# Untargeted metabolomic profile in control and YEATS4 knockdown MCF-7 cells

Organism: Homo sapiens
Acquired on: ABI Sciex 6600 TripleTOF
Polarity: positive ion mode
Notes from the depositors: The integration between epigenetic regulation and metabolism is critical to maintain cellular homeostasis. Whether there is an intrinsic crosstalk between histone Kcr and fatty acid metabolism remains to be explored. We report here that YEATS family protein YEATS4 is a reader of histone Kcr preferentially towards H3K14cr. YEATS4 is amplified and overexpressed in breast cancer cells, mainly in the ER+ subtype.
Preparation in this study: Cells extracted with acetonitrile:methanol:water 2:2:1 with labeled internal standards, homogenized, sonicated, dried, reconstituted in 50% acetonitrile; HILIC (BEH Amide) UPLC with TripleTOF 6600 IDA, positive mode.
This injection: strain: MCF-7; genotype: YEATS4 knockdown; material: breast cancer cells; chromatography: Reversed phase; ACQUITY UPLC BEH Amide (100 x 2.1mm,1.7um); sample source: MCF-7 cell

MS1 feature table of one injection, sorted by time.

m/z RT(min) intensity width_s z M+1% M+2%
419.333 0.23 1.9e4 1 1 25 4
136.067 0.33 4.0e4 23 - - -
250.997 0.36 2.2e4 3 - - -
431.153 0.42 3.0e4 2 1 23 -
383.145 0.43 2.2e4 3 1 21 -
426.077 0.45 1.2e5 3 1 16 69
136.079 0.46 3.3e4 6 1 7 -
307.199 0.47 2.0e4 3 1 14 -
663.547 0.48 1.6e5 2 1 40 8
338.355 0.53 1.9e5 3 1 17 -
376.277 0.54 1.7e7 3 1 21 2
393.304 0.54 1.7e7 3 1 21 2
768.572 0.54 4.5e5 2 - - -
751.545 0.54 3.9e5 2 1 47 -
398.257 0.54 1.5e5 3 - - -
448.310 0.54 3.6e4 2 - - -
310.324 0.54 3.3e4 2 - - -
431.283 0.54 2.8e4 3 - - -
375.125 0.54 2.7e4 3 - - -
375.265 0.54 2.0e4 2 - - -
226.189 0.54 2.0e4 3 - - -
421.334 0.54 2.0e4 3 1 39 -
244.201 0.54 1.8e4 3 - - -
282.290 0.55 6.5e5 3 1 21 -
256.274 0.55 2.0e5 4 1 18 -
280.276 0.55 1.4e5 3 1 19 -
485.308 0.55 4.2e4 2 - - -
401.356 0.55 2.6e4 3 - - -
284.302 0.55 2.2e4 3 - - -
263.246 0.55 2.2e4 3 - - -
265.263 0.55 1.8e4 3 - - -
477.364 0.56 7.1e4 3 1 25 11
355.079 0.57 1.2e5 3 1 21 -
326.319 0.57 6.7e4 3 - - -
336.338 0.57 6.1e4 3 1 28 -
286.285 0.57 5.0e4 3 - - -
298.285 0.57 2.9e4 3 - - -
300.301 0.57 2.0e4 2 - - -
415.230 0.58 8.3e5 3 1 21 3
387.196 0.58 2.3e5 3 - - -
228.204 0.58 1.5e5 2 1 16 -
272.269 0.58 1.2e5 2 1 16 -
502.396 0.58 1.2e5 3 1 30 -
432.255 0.58 8.0e4 2 - - -
119.089 0.58 3.6e4 3 - - -
211.177 0.58 2.8e4 2 - - -
193.165 0.58 1.9e4 2 - - -
388.201 0.60 2.1e5 4 - - -
404.224 0.60 1.4e5 3 1 21 -
120.085 0.60 4.5e4 2 - - -
889.538 0.60 4.2e4 3 1 50 21
105.072 0.60 3.9e4 3 1 13 -
180.107 0.60 3.4e4 2 - - -
267.133 0.60 3.0e4 3 - - -
884.585 0.61 1.7e5 3 1 50 24
546.423 0.61 1.3e5 2 1 30 -
867.557 0.61 1.0e5 3 1 46 20
146.122 0.61 6.7e4 2 - - -
521.390 0.61 3.2e4 2 1 25 -
171.155 0.61 2.9e4 3 - - -
164.079 0.62 4.9e4 2 - - -
86.098 0.62 2.6e4 2 - - -
385.291 0.63 9.4e5 4 1 23 -
821.568 0.63 6.2e4 3 1 48 16
838.594 0.63 5.0e4 3 1 46 -
843.550 0.63 2.5e4 3 1 51 -
389.320 0.63 2.1e4 4 - - -
339.304 0.64 5.3e5 3 1 18 2
590.451 0.64 1.6e5 3 1 31 6
387.304 0.64 8.6e4 5 1 25 -
361.287 0.64 4.1e4 4 1 25 -
363.303 0.64 3.6e4 4 1 25 -
849.546 0.64 3.5e4 5 1 59 -
803.557 0.64 2.6e4 3 1 50 18
793.536 0.64 2.5e4 3 1 40 -
325.286 0.64 2.1e4 3 1 21 -
810.561 0.64 1.7e4 3 - - -
311.270 0.65 2.2e5 3 1 18 -
337.287 0.65 8.9e4 3 1 19 -
172.139 0.65 4.0e4 3 - - -
155.112 0.65 3.4e4 3 - - -
313.286 0.65 3.0e4 3 1 26 -
109.104 0.65 2.8e4 3 - - -
316.334 0.66 6.8e5 3 1 19 2
634.480 0.66 1.2e5 3 1 31 -
80.051 0.66 5.0e4 3 - - -
285.253 0.66 1.9e4 3 - - -
330.314 0.67 5.6e4 2 - - -
362.284 0.67 3.4e4 2 - - -
288.302 0.69 4.8e6 3 1 14 1
74.061 0.69 2.3e4 2 - - -
340.298 0.70 7.8e4 2 - - -
678.507 0.70 5.8e4 2 1 47 -
216.204 0.70 3.5e4 2 - - -
130.069 0.70 2.1e4 6 1 12 -
332.328 0.70 2.0e4 3 - - -
235.188 0.70 1.7e4 4 - - -
136.066 0.71 3.9e4 8 1 8 -
433.348 0.71 3.4e4 5 1 28 -
312.265 0.72 5.8e4 3 - - -
